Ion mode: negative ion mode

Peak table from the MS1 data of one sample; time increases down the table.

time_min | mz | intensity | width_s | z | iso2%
8.72 | 402.118 | 1.5e5 | 15 | - | -
8.72 | 316.037 | 1.5e5 | 21 | - | -
8.72 | 173.069 | 8.2e4 | 12 | - | -
8.72 | 393.137 | 8.1e4 | 4 | - | -
8.72 | 279.184 | 5.9e4 | 4 | - | -
8.72 | 339.021 | 5.7e4 | 4 | - | -
8.72 | 487.095 | 5.6e4 | 4 | - | -
8.72 | 426.071 | 5.0e4 | 3 | - | -
8.72 | 290.089 | 4.6e4 | 18 | - | -
8.74 | 344.079 | 3.0e5 | 10 | - | -
8.74 | 408.096 | 6.9e4 | 12 | - | -
8.74 | 292.073 | 4.2e5 | 15 | 1 | 35
8.74 | 118.023 | 1.0e5 | 9 | - | -
8.74 | 288.976 | 8.0e4 | 9 | - | -
8.74 | 274.058 | 7.2e4 | 12 | - | -
8.74 | 369.056 | 6.4e4 | 12 | - | -
8.74 | 234.063 | 6.3e4 | 4 | - | -
8.74 | 230.987 | 5.4e4 | 7 | - | -
8.74 | 278.178 | 4.8e4 | 9 | - | -
8.74 | 431.032 | 4.7e4 | 3 | - | -
8.77 | 144.969 | 5.2e5 | 10 | - | -
8.77 | 242.080 | 4.2e5 | 12 | 1 | -
8.77 | 165.020 | 3.3e5 | 30 | - | -
8.77 | 392.134 | 3.3e5 | 10 | - | -
8.77 | 166.055 | 3.2e5 | 31 | - | -
8.77 | 154.015 | 2.2e5 | 22 | - | -
8.77 | 197.022 | 1.9e5 | 10 | - | -
8.77 | 119.035 | 1.8e5 | 12 | - | -
8.77 | 411.090 | 1.7e5 | 9 | - | -
8.77 | 441.070 | 1.7e5 | 22 | 1 | -
8.77 | 80.965 | 1.4e5 | 27 | - | -
8.77 | 129.056 | 1.3e5 | 30 | - | -
8.77 | 129.031 | 1.1e5 | 22 | - | -
8.77 | 378.099 | 9.8e4 | 9 | - | -
8.77 | 466.134 | 9.6e4 | 12 | - | -
8.77 | 316.118 | 9.3e4 | 9 | - | -
8.77 | 237.125 | 8.3e4 | 16 | - | -
8.77 | 229.036 | 6.4e4 | 6 | - | -
8.77 | 279.024 | 5.5e4 | 3 | - | -
8.77 | 364.119 | 5.2e4 | 9 | - | -
8.77 | 403.121 | 4.7e4 | 4 | - | -
8.77 | 415.062 | 4.5e4 | 9 | - | -
8.77 | 337.089 | 4.3e4 | 13 | - | -
8.77 | 227.994 | 4.1e4 | 9 | - | -
8.77 | 440.073 | 3.9e4 | 4 | - | -
8.79 | 333.063 | 5.1e4 | 6 | - | -
8.79 | 128.983 | 4.1e5 | 13 | - | -
8.79 | 323.063 | 4.0e5 | 31 | 1 | -
8.79 | 196.055 | 2.6e5 | 13 | - | -
8.79 | 157.124 | 2.2e5 | 30 | - | -
8.79 | 256.096 | 1.9e5 | 11 | - | -
8.79 | 145.004 | 1.4e5 | 7 | - | -
8.79 | 448.123 | 1.3e5 | 16 | - | -
8.79 | 309.095 | 1.3e5 | 11 | - | -
8.79 | 222.992 | 1.2e5 | 4 | - | -
8.79 | 191.040 | 1.0e5 | 6 | - | -
8.79 | 278.934 | 9.5e4 | 4 | - | -
8.79 | 100.987 | 9.4e4 | 6 | - | -
8.79 | 233.067 | 9.1e4 | 13 | - | -
8.79 | 122.025 | 9.0e4 | 21 | - | -
8.79 | 135.040 | 8.9e4 | 9 | - | -
8.79 | 153.019 | 8.5e4 | 7 | - | -
8.79 | 500.126 | 8.0e4 | 15 | - | -
8.79 | 387.079 | 7.1e4 | 9 | - | -
8.79 | 351.057 | 6.2e4 | 4 | - | -
8.79 | 377.054 | 5.8e4 | 4 | - | -
8.79 | 277.038 | 5.6e4 | 4 | - | -
8.79 | 391.089 | 5.4e4 | 7 | - | -
8.79 | 238.008 | 5.4e4 | 7 | - | -
8.79 | 282.061 | 5.2e4 | 5 | - | -
8.79 | 279.083 | 5.1e4 | 4 | - | -
8.79 | 430.113 | 4.5e4 | 9 | - | -
8.79 | 422.144 | 4.5e4 | 10 | - | -
8.79 | 245.008 | 4.4e4 | 7 | - | -
8.79 | 367.100 | 4.3e4 | 4 | - | -
8.79 | 237.062 | 4.2e4 | 13 | - | -
8.79 | 235.171 | 4.2e4 | 6 | - | -
8.82 | 92.048 | 2.5e5 | 13 | - | -
8.82 | 88.041 | 2.4e5 | 16 | - | -
8.82 | 375.087 | 1.8e5 | 10 | - | -
8.82 | 145.051 | 1.2e5 | 9 | - | -
8.82 | 114.056 | 9.6e4 | 19 | - | -
8.82 | 215.033 | 8.9e4 | 13 | - | -
8.82 | 195.811 | 7.4e4 | 13 | - | -
8.82 | 199.805 | 6.6e4 | 7 | - | -
8.82 | 277.145 | 5.7e4 | 22 | - | -
8.82 | 239.140 | 5.6e4 | 4 | - | -
8.82 | 435.096 | 4.3e4 | 15 | - | -
8.84 | 369.085 | 4.3e5 | 8 | 1 | -
8.84 | 440.153 | 1.7e5 | 12 | - | -
8.84 | 343.035 | 1.1e5 | 9 | - | -
8.84 | 143.072 | 9.0e4 | 19 | - | -
8.84 | 157.087 | 8.5e4 | 13 | - | -
8.84 | 398.058 | 8.1e4 | 16 | - | -
8.84 | 96.009 | 5.4e4 | 9 | - | -
8.84 | 317.049 | 5.2e4 | 10 | - | -
8.84 | 295.067 | 5.2e4 | 10 | - | -
8.84 | 361.070 | 5.1e4 | 4 | - | -
8.84 | 421.012 | 4.3e4 | 7 | - | -
8.84 | 344.980 | 3.9e4 | 30 | - | -
8.86 | 337.058 | 3.7e5 | 10 | 1 | -
8.86 | 357.068 | 2.5e5 | 13 | 1 | -
8.86 | 277.057 | 2.0e5 | 26 | - | -
8.86 | 76.970 | 1.9e5 | 25 | - | -
8.86 | 143.108 | 1.8e5 | 25 | - | -
8.86 | 113.036 | 1.2e5 | 21 | - | -
8.86 | 368.089 | 9.8e4 | 7 | - | -
8.86 | 235.046 | 8.7e4 | 21 | - | -
8.86 | 413.075 | 8.5e4 | 6 | - | -
8.86 | 158.082 | 6.5e4 | 15 | - | -
8.86 | 83.025 | 5.8e4 | 6 | - | -
8.86 | 374.090 | 5.0e4 | 10 | - | -
8.86 | 451.091 | 4.4e4 | 16 | - | -
8.86 | 357.058 | 4.3e4 | 6 | - | -
8.86 | 246.020 | 4.3e4 | 4 | - | -
8.86 | 294.083 | 4.3e4 | 12 | - | -
8.86 | 585.172 | 4.1e4 | 7 | - | -
8.89 | 130.999 | 1.6e5 | 28 | - | -
8.89 | 348.075 | 1.4e5 | 8 | - | -
8.89 | 331.556 | 1.2e5 | 12 | - | -
8.89 | 144.996 | 1.2e5 | 6 | - | -
8.89 | 336.063 | 9.5e4 | 10 | - | -
8.89 | 185.082 | 7.1e4 | 6 | - | -
8.89 | 402.061 | 6.9e4 | 18 | - | -
8.89 | 269.014 | 6.1e4 | 15 | - | -
8.89 | 379.050 | 5.6e4 | 10 | - | -
8.89 | 276.045 | 5.2e4 | 9 | - | -
8.89 | 345.067 | 5.0e4 | 3 | - | -
8.89 | 73.794 | 4.8e4 | 12 | - | -
8.89 | 241.218 | 4.8e4 | 9 | - | -
8.89 | 293.041 | 4.4e4 | 7 | - | -
8.89 | 227.016 | 4.2e4 | 4 | - | -
8.89 | 309.039 | 3.9e4 | 3 | - | -
8.91 | 145.004 | 1.4e5 | 7 | - | -
8.91 | 185.112 | 7.8e4 | 9 | - | -
8.91 | 186.041 | 7.4e4 | 12 | - | -
8.91 | 686.105 | 6.0e4 | 13 | 1 | -
8.91 | 361.040 | 4.7e4 | 15 | - | -
8.91 | 154.088 | 4.7e4 | 7 | - | -
8.91 | 262.065 | 4.5e4 | 15 | - | -
8.91 | 223.000 | 4.5e4 | 6 | - | -
8.91 | 294.983 | 4.1e4 | 6 | - | -
8.91 | 564.961 | 3.9e4 | 6 | - | -
8.91 | 237.004 | 3.9e4 | 16 | - | -
8.93 | 441.051 | 5.2e4 | 15 | - | -
8.94 | 144.969 | 3.4e5 | 10 | - | -
8.94 | 145.023 | 2.0e5 | 13 | - | -
8.94 | 138.020 | 1.1e5 | 18 | - | -
8.94 | 171.067 | 7.4e4 | 16 | - | -
8.94 | 116.072 | 5.9e4 | 10 | - | -
8.94 | 344.044 | 4.2e4 | 4 | - | -
8.96 | 381.049 | 1.5e5 | 18 | - | -
8.96 | 145.020 | 4.7e5 | 12 | - | -
8.96 | 304.068 | 2.7e5 | 33 | - | -
8.96 | 364.058 | 2.3e5 | 13 | - | -
8.96 | 419.068 | 2.2e5 | 13 | - | -
8.96 | 279.060 | 1.9e5 | 7 | - | -
8.96 | 381.085 | 1.3e5 | 17 | - | -
8.96 | 409.080 | 1.3e5 | 14 | - | -
8.96 | 135.072 | 1.2e5 | 7 | - | -
8.96 | 380.065 | 1.2e5 | 13 | 1 | -
8.96 | 379.033 | 1.1e5 | 9 | - | -
8.96 | 364.070 | 9.7e4 | 12 | - | -
8.96 | 145.050 | 9.4e4 | 6 | - | -
8.96 | 100.012 | 9.0e4 | 21 | - | -
8.96 | 405.085 | 8.8e4 | 24 | - | -
8.96 | 229.000 | 8.7e4 | 9 | - | -
8.96 | 142.015 | 8.0e4 | 16 | - | -
8.96 | 145.025 | 8.0e4 | 9 | - | -
8.96 | 244.047 | 7.9e4 | 19 | - | -
8.96 | 202.973 | 7.8e4 | 9 | - | -
8.96 | 101.005 | 7.5e4 | 7 | - | -
8.96 | 129.092 | 7.1e4 | 15 | - | -
8.96 | 100.987 | 6.1e4 | 7 | - | -
8.96 | 233.155 | 6.0e4 | 10 | - | -
8.96 | 351.022 | 5.9e4 | 17 | - | -
8.96 | 123.062 | 5.8e4 | 6 | - | -
8.96 | 235.171 | 5.3e4 | 4 | - | -
8.98 | 383.048 | 5.1e5 | 19 | 1 | -
8.98 | 409.044 | 2.3e5 | 15 | - | -
8.98 | 351.074 | 1.8e5 | 7 | - | -
8.98 | 334.059 | 1.7e5 | 18 | 1 | 33
8.98 | 439.090 | 1.1e5 | 16 | - | -
8.98 | 405.030 | 7.0e4 | 15 | - | -
8.99 | 352.070 | 4.8e5 | 19 | 1 | -
8.99 | 401.058 | 4.2e5 | 18 | - | -
8.99 | 382.081 | 2.1e5 | 12 | 1 | -
8.99 | 160.025 | 1.4e5 | 19 | - | -
8.99 | 423.040 | 1.2e5 | 9 | - | -
8.99 | 88.988 | 1.2e5 | 27 | - | -
8.99 | 203.020 | 1.2e5 | 9 | - | -
8.99 | 408.048 | 1.0e5 | 12 | - | -
8.99 | 427.054 | 9.1e4 | 13 | - | -
8.99 | 380.049 | 7.0e4 | 15 | - | -
8.99 | 81.046 | 6.6e4 | 15 | - | -
8.99 | 397.044 | 6.3e4 | 10 | - | -
8.99 | 465.070 | 6.1e4 | 9 | - | -
8.99 | 425.074 | 5.5e4 | 9 | - | -
8.99 | 101.036 | 4.3e4 | 6 | - | -
8.99 | 425.039 | 4.1e4 | 4 | - | -
